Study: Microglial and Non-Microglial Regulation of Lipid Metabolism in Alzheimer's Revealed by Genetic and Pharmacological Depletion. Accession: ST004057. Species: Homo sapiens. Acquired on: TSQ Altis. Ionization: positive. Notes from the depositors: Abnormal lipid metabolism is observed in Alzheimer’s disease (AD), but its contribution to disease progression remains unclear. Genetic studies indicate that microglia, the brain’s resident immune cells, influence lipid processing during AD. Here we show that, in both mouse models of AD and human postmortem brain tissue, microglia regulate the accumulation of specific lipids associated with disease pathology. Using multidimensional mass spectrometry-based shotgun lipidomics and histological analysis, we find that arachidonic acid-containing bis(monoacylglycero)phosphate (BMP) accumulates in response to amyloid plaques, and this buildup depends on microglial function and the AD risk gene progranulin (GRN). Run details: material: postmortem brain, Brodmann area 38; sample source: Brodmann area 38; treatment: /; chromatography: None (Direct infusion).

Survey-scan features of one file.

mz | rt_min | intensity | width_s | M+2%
588.6 | 0.09 | 6.8e4 | 7 | -
728.9 | 0.10 | 5.8e4 | 4 | -
558.8 | 0.12 | 6.6e4 | 5 | -
744.9 | 0.12 | 5.8e4 | 8 | -
499.7 | 0.14 | 1.6e5 | 7 | -
506.8 | 0.15 | 1.2e5 | 10 | -
490.0 | 0.15 | 8.2e4 | 7 | -
535.5 | 0.16 | 3.0e5 | 11 | -
569.1 | 0.17 | 1.7e5 | 10 | -
671.2 | 0.17 | 1.1e5 | 5 | -
621.8 | 0.19 | 8.4e4 | 13 | -
793.0 | 0.19 | 6.0e4 | 4 | -
522.5 | 0.20 | 6.2e4 | 4 | -
534.7 | 0.21 | 3.1e5 | 5 | -
711.7 | 0.21 | 5.1e4 | 4 | -
572.5 | 0.22 | 2.0e5 | 7 | -
753.6 | 0.22 | 8.9e4 | 6 | -
752.2 | 0.23 | 1.9e5 | 3 | -
549.9 | 0.25 | 1.4e5 | 5 | -
